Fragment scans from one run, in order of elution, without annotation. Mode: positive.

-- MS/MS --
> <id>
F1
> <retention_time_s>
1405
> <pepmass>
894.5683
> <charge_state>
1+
mz,I(rel)
709.307,999
765.347,819
653.264,406
747.428,243
691.357,115
597.226,75
821.348,73
803.484,64
859.530,59
543.290,54
766.135,26
527.294,25
635.359,24
599.408,20
876.570,19
487.275,17
710.556,10

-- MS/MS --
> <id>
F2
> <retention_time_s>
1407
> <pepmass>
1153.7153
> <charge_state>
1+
mz,I(rel)
1135.827,999
682.582,340
844.679,308
520.606,262
862.629,213
888.377,166
700.691,153
521.591,108
1100.689,97
858.532,94
1135.092,93
1136.821,92
846.569,81
811.597,74
538.542,70
1117.996,70
869.401,59
639.591,56

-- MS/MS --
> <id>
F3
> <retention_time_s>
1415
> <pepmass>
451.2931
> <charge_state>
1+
mz,I(rel)
415.317,999
381.176,959
451.291,816
351.197,764
433.302,483
395.218,402
416.297,145
421.271,144
382.149,121
296.280,90
352.174,86
413.370,83
434.296,70
295.311,50
363.239,50
294.320,45
345.271,43
423.265,38

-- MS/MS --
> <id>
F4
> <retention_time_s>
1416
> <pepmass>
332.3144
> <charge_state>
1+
mz,I(rel)
122.031,999
314.274,870
284.268,647
315.208,201
276.129,106
297.302,70
277.052,61
313.312,53
296.244,51
74.062,48
270.319,37
259.104,34
286.156,33
304.255,32
290.201,31
233.219,29
118.102,28
275.181,28

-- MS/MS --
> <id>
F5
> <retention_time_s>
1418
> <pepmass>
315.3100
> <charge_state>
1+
mz,I(rel)
296.294,999
315.308,483
297.297,467
213.950,80

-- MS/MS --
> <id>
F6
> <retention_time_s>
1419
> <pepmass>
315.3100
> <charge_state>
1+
mz,I(rel)
296.301,999
297.287,332
254.286,33
118.074,20

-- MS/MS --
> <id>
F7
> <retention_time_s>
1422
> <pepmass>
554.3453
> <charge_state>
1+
mz,I(rel)
537.328,999
295.136,619
536.378,256
344.189,194
270.223,174
211.016,152
498.292,152
304.246,140
372.193,100
413.258,94
267.114,72
508.453,59
510.450,49
183.086,49
286.192,42
169.080,35
155.031,33
518.284,31

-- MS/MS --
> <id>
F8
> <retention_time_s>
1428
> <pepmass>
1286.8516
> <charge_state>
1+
mz,I(rel)
466.315,999
1269.024,175
294.319,142
448.270,105
1249.183,47
1242.757,44
468.431,35
814.866,32
1230.705,30
1173.285,23
1250.860,22
636.714,20
312.222,20
1159.624,20
804.509,19
1216.757,16
1027.142,16
825.573,14

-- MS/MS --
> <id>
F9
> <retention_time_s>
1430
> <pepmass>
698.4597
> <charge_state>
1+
mz,I(rel)
625.362,999
681.474,528
518.505,393
680.706,230
536.544,157
607.357,123
663.408,118
698.462,99
569.251,72
600.503,66
284.241,57
520.568,52
668.534,46
638.584,30
689.685,26
564.436,21
264.269,21
557.544,20

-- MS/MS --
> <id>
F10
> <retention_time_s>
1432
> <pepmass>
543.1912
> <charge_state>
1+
mz,I(rel)
526.220,999
525.588,711
487.256,312
524.538,238
486.313,132
508.342,118
482.308,114
507.284,113
169.103,100
339.968,91
496.295,75
283.135,75
288.320,75
270.235,72
471.706,61
481.397,60
469.280,60
512.882,55

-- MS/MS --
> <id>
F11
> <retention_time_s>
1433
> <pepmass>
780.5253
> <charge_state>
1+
mz,I(rel)
762.532,999
674.545,461
763.473,453
595.610,263
184.084,202
639.599,199
745.477,150
744.678,117
721.584,116
724.326,111
420.365,110
392.441,103
339.347,98
361.284,96
509.568,92
173.144,90
673.414,80
496.531,78

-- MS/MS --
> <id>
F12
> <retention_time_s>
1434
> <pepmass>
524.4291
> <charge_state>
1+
mz,I(rel)
524.421,999
506.391,641
507.378,306
270.215,229
184.008,61
239.154,48
469.104,41
211.142,39
342.151,38
286.063,35
281.114,30
254.192,23
505.413,21
288.259,20
195.088,16
488.329,16
339.185,16
468.285,15

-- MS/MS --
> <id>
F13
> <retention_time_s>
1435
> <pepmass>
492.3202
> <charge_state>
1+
mz,I(rel)
474.336,999
338.305,282
475.292,195
436.226,87
210.135,36
320.287,35
449.293,30
435.240,18
418.278,17
338.971,14
211.136,13
456.347,13

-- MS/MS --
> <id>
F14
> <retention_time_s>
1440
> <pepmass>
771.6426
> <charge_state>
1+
mz,I(rel)
753.535,999
754.527,565
184.035,379
460.313,296
461.248,255
459.248,250
433.263,206
432.237,177
599.512,159
408.297,146
630.541,126
735.678,123
407.263,122
431.268,105
736.412,101
673.599,94
637.504,72
586.614,61

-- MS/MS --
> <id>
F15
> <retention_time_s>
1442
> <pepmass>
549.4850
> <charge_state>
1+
mz,I(rel)
549.489,999
540.931,890
237.168,425
239.181,260
219.147,93
293.180,74
475.471,74
265.201,69
135.033,66
123.052,54
137.049,51
149.079,32
414.800,31
211.132,30
121.057,29
493.363,29
221.186,26
532.459,25

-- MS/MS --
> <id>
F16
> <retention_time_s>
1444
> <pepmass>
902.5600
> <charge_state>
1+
mz,I(rel)
884.574,999
885.660,437
866.635,128
642.642,128
717.667,113
843.694,85
867.606,71
471.399,66
874.619,64
804.479,64
846.487,57
645.561,57
868.582,56
788.544,52
856.738,48
893.599,48
309.200,47
585.449,46

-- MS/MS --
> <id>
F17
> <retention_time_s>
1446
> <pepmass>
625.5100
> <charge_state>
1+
mz,I(rel)
337.169,999
338.164,312
281.093,287
314.241,194
313.244,162
339.238,109
282.091,73
315.248,61
140.975,61
341.264,59
368.225,56
332.282,46
293.148,45
237.093,43
239.138,41
607.458,36
367.240,34
171.061,32

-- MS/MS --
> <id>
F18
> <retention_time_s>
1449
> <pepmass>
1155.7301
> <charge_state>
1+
mz,I(rel)
540.558,999
1138.654,800
1137.809,770
702.683,492
864.650,461
522.583,303
1120.718,191
1137.072,164
1095.582,151
701.875,143
854.660,120
1110.689,111
1113.333,103
1060.188,102
1106.910,96
1108.924,95
1021.512,91
914.360,89

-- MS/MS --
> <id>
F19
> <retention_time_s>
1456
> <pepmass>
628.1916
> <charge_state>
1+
mz,I(rel)
341.266,999
342.254,255
371.027,129
269.163,73
611.438,67
340.233,60
610.411,59
593.032,58
339.321,50
223.002,43
445.039,36
203.103,36
171.041,34
343.222,33
609.649,29
572.398,25
355.104,25
270.243,23

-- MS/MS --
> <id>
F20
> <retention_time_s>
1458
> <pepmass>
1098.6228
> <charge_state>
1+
mz,I(rel)
833.457,999
549.306,321
857.441,305
289.113,147
909.465,89
793.348,86
983.514,80
573.285,77
1081.721,72
741.362,55
965.617,52
777.461,45
1080.898,31
834.140,28
609.372,24
327.209,23
759.424,23
1025.642,21

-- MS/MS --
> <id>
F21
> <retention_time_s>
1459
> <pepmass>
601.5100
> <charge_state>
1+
mz,I(rel)
314.252,999
315.238,611
313.244,597
270.198,79
269.179,56
271.179,45
204.125,38
203.118,34
583.420,32
344.209,29
545.385,25
345.248,25
368.259,18
369.272,15
584.368,12
312.338,11
343.301,11
205.197,10

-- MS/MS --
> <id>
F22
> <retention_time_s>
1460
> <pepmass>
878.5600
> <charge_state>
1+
mz,I(rel)
860.595,999
861.679,309
749.583,268
693.419,217
843.647,180
844.621,178
834.591,174
594.446,167
618.625,167
286.941,163
842.560,160
510.417,130
712.391,118
184.089,115
599.635,97
737.442,97
619.569,97
731.512,94

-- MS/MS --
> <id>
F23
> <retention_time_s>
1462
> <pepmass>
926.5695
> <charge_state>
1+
mz,I(rel)
908.547,999
926.561,643
666.596,454
552.182,210
665.606,198
909.700,191
741.563,98
891.899,80
667.531,79
867.667,78
684.620,77
866.666,76
807.305,67
795.603,59
870.663,59
685.415,58
880.921,57
840.569,55

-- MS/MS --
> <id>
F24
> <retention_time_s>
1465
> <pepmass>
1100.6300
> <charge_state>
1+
mz,I(rel)
835.484,999
834.509,609
859.467,351
550.334,232
858.519,173
551.307,147
985.557,147
549.288,144
833.558,118
911.543,109
1083.625,98
1082.875,97
289.096,89
574.401,76
290.150,75
795.380,65
967.555,50
573.394,41

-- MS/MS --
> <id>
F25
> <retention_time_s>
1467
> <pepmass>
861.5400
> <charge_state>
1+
mz,I(rel)
601.502,999
843.543,359
600.515,312
599.490,221
844.647,58
825.548,54
676.624,51
537.406,46
509.382,43
508.382,38
344.206,37
602.267,36
343.364,34
832.506,33
184.011,33
314.228,31
313.206,27
345.326,26

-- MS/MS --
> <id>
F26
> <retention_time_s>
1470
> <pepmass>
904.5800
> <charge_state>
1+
mz,I(rel)
886.598,999
286.923,828
887.689,435
288.004,290
875.613,205
620.498,165
600.385,157
860.568,156
844.655,129
676.448,129
869.719,123
795.264,117
772.589,114
622.862,102
831.509,101
719.761,101
740.377,101
633.554,99

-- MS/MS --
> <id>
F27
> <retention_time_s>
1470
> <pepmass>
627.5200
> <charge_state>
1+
mz,I(rel)
340.264,999
341.262,666
339.271,639
269.182,77
270.175,68
203.127,47
370.226,34
314.236,31
271.178,31
313.293,30
204.125,29
344.226,26
171.070,26
201.094,24
394.347,23
343.235,23
199.091,23
609.490,21

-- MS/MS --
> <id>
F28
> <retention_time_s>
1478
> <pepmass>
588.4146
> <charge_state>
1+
mz,I(rel)
132.072,999
571.344,353
570.416,229
532.323,169
392.343,98
553.401,69
313.243,58
342.267,52
314.339,45
425.332,43
544.436,41
552.477,41
579.436,39
341.315,37
447.396,25
542.410,23
476.326,23
528.345,23

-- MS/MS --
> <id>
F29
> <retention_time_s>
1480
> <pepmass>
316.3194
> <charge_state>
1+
mz,I(rel)
298.270,999
297.289,474
270.282,251
260.147,38
204.182,13
261.168,13
299.185,13

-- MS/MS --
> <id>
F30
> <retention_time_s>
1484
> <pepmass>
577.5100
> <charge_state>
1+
mz,I(rel)
577.511,999
265.213,265
559.384,204
239.173,162
321.261,128
521.347,108
503.433,105
320.224,77
247.166,68
264.188,62
237.169,61
266.229,52
263.180,48
240.169,41
267.219,41
341.283,41
238.185,41
149.035,40

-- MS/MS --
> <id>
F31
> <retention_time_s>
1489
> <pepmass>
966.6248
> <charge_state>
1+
mz,I(rel)
897.608,999
841.545,931
931.574,576
785.478,468
859.543,445
803.420,441
639.481,316
259.126,213
948.683,203
875.556,170
747.405,166
915.626,166
819.565,125
637.441,106
903.681,87
581.358,85
837.429,82
691.366,69

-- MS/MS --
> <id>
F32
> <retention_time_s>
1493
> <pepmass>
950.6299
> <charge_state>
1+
mz,I(rel)
933.636,999
932.543,307
690.528,192
821.409,159
890.731,130
417.441,94
807.499,93
803.560,69
897.537,67
915.538,65
765.423,62
363.200,60
889.722,55
419.333,51
863.141,47
476.302,45
894.702,43
708.543,42

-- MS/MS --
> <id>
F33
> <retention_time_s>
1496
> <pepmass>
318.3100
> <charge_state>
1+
mz,I(rel)
300.262,999
93.027,742
94.080,147
283.323,131
119.042,124
241.299,106
301.204,67
262.221,64
76.083,60
240.284,46
282.352,40
298.293,39
107.123,35
290.321,28
261.198,26

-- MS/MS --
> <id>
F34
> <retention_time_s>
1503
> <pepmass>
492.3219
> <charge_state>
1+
mz,I(rel)
475.304,999
436.262,815
474.361,497
435.264,253
270.242,117
210.156,58
338.324,57
380.252,47
483.496,41
379.221,32
457.402,31
211.106,30
249.068,26
437.186,25
418.308,25
324.234,24
476.219,21
342.373,20

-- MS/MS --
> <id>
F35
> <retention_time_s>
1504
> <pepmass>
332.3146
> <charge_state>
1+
mz,I(rel)
122.015,999
314.244,677
284.219,663
315.156,102
196.148,83
313.334,71
276.145,67
74.054,62
296.355,53
261.142,45
195.163,45
297.279,44
86.118,37
262.206,37
288.232,34
277.089,33
272.204,30
285.117,30

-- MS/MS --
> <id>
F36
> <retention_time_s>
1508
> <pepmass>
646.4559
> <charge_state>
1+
mz,I(rel)
628.512,999
132.085,785
629.436,762
611.133,451
590.474,234
637.640,198
627.863,192
184.066,143
437.463,135
586.489,93
420.348,81
572.555,78
591.348,75
548.493,74
465.049,70
616.417,70
525.662,68
505.581,67

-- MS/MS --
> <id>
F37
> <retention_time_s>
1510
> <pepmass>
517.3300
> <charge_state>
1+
mz,I(rel)
460.296,999
461.227,821
459.324,139
404.210,73
405.208,52
461.836,43
403.209,22

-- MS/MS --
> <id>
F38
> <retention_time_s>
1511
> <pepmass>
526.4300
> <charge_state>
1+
mz,I(rel)
507.530,999
271.332,195
270.335,161
508.481,151
195.153,28
282.210,27
281.207,25
196.166,19
272.292,17
343.281,15

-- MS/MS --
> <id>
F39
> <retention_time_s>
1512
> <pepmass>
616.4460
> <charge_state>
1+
mz,I(rel)
598.270,999
599.310,564
607.283,510
328.345,318
581.435,282
607.946,247
560.407,239
515.285,230
327.319,219
329.260,213
341.246,147
580.454,139
573.416,114
270.298,82
529.398,78
330.307,78
298.220,68
559.328,63

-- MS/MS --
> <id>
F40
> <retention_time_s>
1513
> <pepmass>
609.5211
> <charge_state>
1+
mz,I(rel)
281.196,999
225.182,368
591.379,358
592.356,345
553.340,287
355.013,285
573.397,251
263.255,224
369.266,190
293.179,183
169.119,165
155.108,160
367.301,158
141.027,138
574.262,134
239.125,93
183.157,84
311.213,84

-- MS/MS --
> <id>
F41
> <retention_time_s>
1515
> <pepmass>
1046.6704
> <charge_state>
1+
mz,I(rel)
1028.698,999
1011.690,681
1029.721,385
910.114,377
726.353,311
973.572,270
990.709,265
947.228,257
999.015,229
780.669,215
651.534,191
752.739,189
889.538,186
948.852,186
731.756,175
804.598,171
1000.623,170
644.878,170

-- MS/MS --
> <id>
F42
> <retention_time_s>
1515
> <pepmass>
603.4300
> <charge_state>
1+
mz,I(rel)
346.250,999
345.241,587
265.235,354
347.301,312
314.308,228
290.252,184
529.524,184
585.486,183
313.282,178
239.296,170
547.468,163
240.206,156
163.130,150
263.206,150
271.161,146
528.609,146
289.312,144
341.336,127

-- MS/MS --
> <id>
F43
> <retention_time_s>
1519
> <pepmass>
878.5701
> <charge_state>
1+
mz,I(rel)
860.632,999
568.364,406
184.098,261
791.604,202
842.675,201
861.494,143
693.608,141
810.504,132
835.843,131
832.326,127
594.481,124
843.523,117
596.264,110
510.419,108
622.671,102
638.419,96
623.867,95
578.348,89

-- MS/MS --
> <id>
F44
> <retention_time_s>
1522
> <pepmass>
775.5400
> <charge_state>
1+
mz,I(rel)
339.243,999
757.508,597
281.122,412
184.021,236
594.352,204
286.286,190
195.063,160
287.236,120
739.516,113
758.522,112
603.541,88
590.489,74
677.528,71
268.214,59
576.461,54
496.372,52
184.999,38
492.354,34

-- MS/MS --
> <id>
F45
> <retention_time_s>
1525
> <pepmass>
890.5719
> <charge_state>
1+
mz,I(rel)
872.616,999
548.620,179
630.798,175
705.423,165
834.614,150
609.590,120
631.549,116
861.686,116
855.575,101
873.611,97
628.593,86
854.599,86
649.494,85
282.985,77
566.638,72
505.260,68
555.344,50
608.473,49

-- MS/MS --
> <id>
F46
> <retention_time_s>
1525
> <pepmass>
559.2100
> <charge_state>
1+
mz,I(rel)
542.167,999
503.356,157
541.547,144
183.142,72
270.220,60
342.014,58
540.763,48
271.226,38
261.100,26
184.153,22
341.087,22
339.984,18
185.193,17
299.357,17
489.296,17
288.327,15
523.333,13
502.535,13

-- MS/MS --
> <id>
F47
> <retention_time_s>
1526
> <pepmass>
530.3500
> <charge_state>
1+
mz,I(rel)
418.220,999
474.283,868
122.071,396
417.216,316
300.907,198
270.278,195
530.343,173
264.269,119
267.113,113
473.282,111
211.051,106
456.272,104
362.158,82
268.117,70
123.074,63
409.295,58
271.282,56
355.926,55

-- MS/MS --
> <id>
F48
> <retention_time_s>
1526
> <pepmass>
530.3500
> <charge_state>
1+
mz,I(rel)
513.313,999
474.273,714
473.276,333
475.245,210
512.348,178
389.348,91
530.352,59
511.452,53
409.385,44
418.279,37
270.218,34
484.375,25
457.305,25
456.294,24
417.295,23
271.230,21
495.394,21
264.182,20

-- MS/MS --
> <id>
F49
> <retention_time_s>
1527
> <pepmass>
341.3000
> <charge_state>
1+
mz,I(rel)
285.222,999
267.218,510
266.229,350
95.086,245
97.096,231
109.065,189
123.084,172
248.189,169
81.079,166
249.223,160
111.072,128
137.064,115
83.100,115
265.220,94
284.145,84
151.079,73
323.183,68
85.088,67

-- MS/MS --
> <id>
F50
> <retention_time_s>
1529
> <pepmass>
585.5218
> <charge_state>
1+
mz,I(rel)
269.159,999
281.273,263
203.093,259
287.195,220
298.153,195
299.230,173
297.107,139
353.275,133
567.384,126
271.241,122
225.131,108
171.029,99
529.257,98
185.028,83
201.073,75
263.252,73
131.064,73
213.134,69

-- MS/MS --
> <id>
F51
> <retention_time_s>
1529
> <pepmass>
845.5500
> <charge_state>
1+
mz,I(rel)
184.073,999
269.225,124
287.236,108
283.020,96
185.077,68
121.101,67
341.298,58
313.681,49
563.620,48
304.830,48
802.995,47
199.959,47
216.915,46
296.023,46
199.089,45
618.773,45
113.963,42
160.168,41

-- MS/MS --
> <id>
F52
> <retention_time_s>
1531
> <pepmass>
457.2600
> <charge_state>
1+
mz,I(rel)
401.223,999
357.241,585
383.183,389
301.178,342
345.160,184
273.147,145
439.245,133
341.172,70
101.023,68
245.116,58
327.122,53
270.278,38
355.191,36
233.153,30
217.085,30
137.095,24
411.251,23
339.231,22

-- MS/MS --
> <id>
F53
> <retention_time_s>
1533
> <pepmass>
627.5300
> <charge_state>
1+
mz,I(rel)
341.271,999
339.270,863
627.539,500
345.247,499
342.274,270
265.211,243
340.264,176
343.271,150
289.196,113
371.262,105
271.188,105
321.341,91
553.509,89
203.125,89
173.064,81
189.137,81
571.390,78
247.168,74

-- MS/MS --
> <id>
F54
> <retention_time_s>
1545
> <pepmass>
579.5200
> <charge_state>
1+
mz,I(rel)
579.515,999
266.197,317
265.209,239
240.183,159
239.177,153
267.201,107
322.259,105
248.207,74
505.503,72
321.237,66
247.193,54
504.489,50
323.253,49
241.172,46
523.355,43
135.046,30
137.067,29
561.409,28

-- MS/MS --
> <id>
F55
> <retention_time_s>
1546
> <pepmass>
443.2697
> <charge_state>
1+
mz,I(rel)
443.268,999
387.206,828
331.144,226
298.309,59
275.082,24
299.313,12
270.276,12
397.305,12
386.193,10

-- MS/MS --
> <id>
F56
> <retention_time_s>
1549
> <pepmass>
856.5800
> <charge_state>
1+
mz,I(rel)
838.563,999
839.499,252
183.991,219
577.501,211
820.613,143
856.572,139
671.553,79
599.582,78
259.182,77
715.477,77
821.619,67
496.408,61
657.604,60
796.594,59
283.010,57
545.482,47
828.610,47
597.516,46

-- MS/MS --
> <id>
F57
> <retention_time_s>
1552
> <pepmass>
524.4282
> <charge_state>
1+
mz,I(rel)
524.424,999
506.412,568
270.225,179
507.405,173
342.184,43
281.127,37
195.072,30
271.281,17
324.188,9

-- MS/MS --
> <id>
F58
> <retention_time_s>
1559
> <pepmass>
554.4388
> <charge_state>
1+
mz,I(rel)
554.446,999
536.431,477
344.262,403
270.247,288
345.270,245
288.270,234
372.212,42
428.355,38
537.464,34
326.248,25
295.162,21
311.177,14
498.372,13
314.317,10
510.424,9
518.480,8
354.269,7

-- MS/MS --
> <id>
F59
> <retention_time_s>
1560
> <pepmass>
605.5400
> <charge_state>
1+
mz,I(rel)
605.536,999
265.210,662
266.190,641
322.226,191
267.187,179
530.502,152
247.177,135
248.184,134
321.242,131
531.484,123
323.257,74
135.039,63
149.072,49
587.504,44
151.063,39
165.085,38
549.434,37
249.172,33

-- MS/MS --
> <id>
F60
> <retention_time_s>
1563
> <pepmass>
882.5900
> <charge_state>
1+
mz,I(rel)
864.537,999
622.493,350
623.466,264
865.625,245
283.063,235
846.661,164
854.567,97
286.979,95
625.531,86
184.034,83
863.370,79
847.583,76
577.617,75
621.576,72
603.614,64
641.443,64
822.630,63
227.061,61

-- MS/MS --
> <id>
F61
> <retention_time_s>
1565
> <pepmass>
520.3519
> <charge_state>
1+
mz,I(rel)
464.261,999
502.382,947
503.422,467
463.258,433
210.115,302
465.247,282
338.174,277
264.205,172
501.480,156
295.152,150
485.295,149
227.198,118
211.130,81
352.184,80
474.373,74
184.021,69
490.585,68
446.290,66

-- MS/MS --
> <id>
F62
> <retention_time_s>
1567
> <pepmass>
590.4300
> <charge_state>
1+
mz,I(rel)
573.411,999
476.308,656
572.456,222
420.191,198
303.215,173
475.274,158
314.331,128
313.235,113
544.434,90
534.535,87
530.421,77
419.220,75
251.189,58
265.213,55
327.297,55
581.494,55
555.391,46
328.237,43

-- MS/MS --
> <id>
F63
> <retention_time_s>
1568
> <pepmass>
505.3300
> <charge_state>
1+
mz,I(rel)
449.251,999
448.261,330
469.239,156
393.177,58
392.178,35
447.277,30
461.279,25
405.212,20
487.372,19

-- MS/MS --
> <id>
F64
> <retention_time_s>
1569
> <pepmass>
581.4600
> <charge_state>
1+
mz,I(rel)
270.229,999
271.204,413
563.443,222
562.462,155
525.290,75
371.001,75
337.156,67
338.162,32
271.916,20
281.099,14
237.045,14

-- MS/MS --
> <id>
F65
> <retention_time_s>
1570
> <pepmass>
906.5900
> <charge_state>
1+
mz,I(rel)
889.666,999
888.630,968
646.664,614
870.719,277
808.573,212
701.711,209
303.328,208
874.453,200
710.645,191
846.836,179
763.541,178
651.712,164
676.446,158
877.567,150
755.552,147
709.627,146
667.789,142
860.581,138

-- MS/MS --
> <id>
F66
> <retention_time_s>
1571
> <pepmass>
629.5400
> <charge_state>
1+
mz,I(rel)
342.274,999
341.300,667
343.262,409
270.176,63
269.180,50
203.127,36
629.532,35
204.118,27
344.226,24
396.293,24
271.184,21
347.264,18
340.336,15
345.237,14
287.200,13
291.230,13
397.310,12
339.253,12

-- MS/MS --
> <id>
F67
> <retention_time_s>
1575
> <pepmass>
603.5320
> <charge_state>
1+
mz,I(rel)
603.539,999
265.203,833
321.241,190
247.192,149
529.484,134
347.272,75
135.030,62
149.024,44
163.085,41
263.204,36
291.211,35
547.538,33
151.054,33
266.212,32
165.190,31
177.178,29
239.265,25
585.387,25

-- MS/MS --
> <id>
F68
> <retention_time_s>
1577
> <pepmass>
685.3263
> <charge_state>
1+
mz,I(rel)
668.410,999
667.719,231
551.474,124
622.236,52
550.492,35
655.411,34
430.161,33
650.372,30
629.370,27
309.296,17
669.271,15
666.874,14
625.602,14
429.144,13
639.503,12
596.954,12
347.264,11
211.098,10

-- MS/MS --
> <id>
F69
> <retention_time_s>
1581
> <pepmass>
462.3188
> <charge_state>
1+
mz,I(rel)
289.185,999
445.276,930
389.184,649
333.140,399
444.401,324
225.132,308
424.292,248
406.245,212
447.310,165
312.261,119
233.106,106
427.308,82
388.357,82
222.138,68
426.237,63
345.261,55
311.376,51
371.210,44

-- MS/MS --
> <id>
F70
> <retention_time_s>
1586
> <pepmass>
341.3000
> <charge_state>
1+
mz,I(rel)
285.198,999
284.156,477
267.230,393
95.083,200
97.099,194
109.072,175
81.079,163
123.073,142
249.229,120
111.089,114
137.085,106
266.225,104
177.092,95
83.099,89
265.245,85
323.313,71
85.115,58
248.209,56

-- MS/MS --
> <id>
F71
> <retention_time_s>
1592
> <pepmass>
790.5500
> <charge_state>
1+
mz,I(rel)
605.540,999
772.551,350
756.568,115
183.990,89
604.571,60
606.150,43
603.579,39
591.556,15
649.529,15

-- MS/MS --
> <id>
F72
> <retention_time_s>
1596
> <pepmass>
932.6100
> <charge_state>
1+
mz,I(rel)
914.637,999
286.982,899
627.643,527
747.413,418
672.597,332
903.640,327
803.408,276
897.525,265
896.609,219
785.461,181
915.741,181
288.056,166
691.349,158
729.395,149
888.779,135
674.627,122
859.545,119
841.620,119

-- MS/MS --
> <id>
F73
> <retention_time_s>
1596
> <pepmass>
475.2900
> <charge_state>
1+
mz,I(rel)
363.170,999
307.108,628
419.232,572
251.046,128
269.092,102
428.319,63
155.010,56
338.222,53
213.030,44
136.999,43
325.155,37
362.159,32
339.287,23
418.220,22
401.189,21
270.278,19
429.319,17
374.273,17

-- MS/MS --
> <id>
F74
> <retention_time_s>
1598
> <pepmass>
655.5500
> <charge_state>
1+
mz,I(rel)
655.559,999
370.235,726
342.258,661
341.245,570
369.271,458
637.583,310
521.365,287
599.374,287
213.082,274
267.188,251
171.039,249
201.082,243
199.087,237
268.208,226
185.058,226
159.037,223
145.011,217
343.260,217

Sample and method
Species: Homo sapiens
Acquired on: LTQ Orbitrap Velos
Preparation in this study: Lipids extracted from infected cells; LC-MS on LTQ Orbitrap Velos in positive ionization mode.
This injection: material: cells; method: lipidomics, positive ionization, LTQ Orbitrap Velos; dose: MOI 5; time: 72 h post-infection; treatment: icSARS-CoV delta ORF6 mutant infection; strain: 2B4
Dataset: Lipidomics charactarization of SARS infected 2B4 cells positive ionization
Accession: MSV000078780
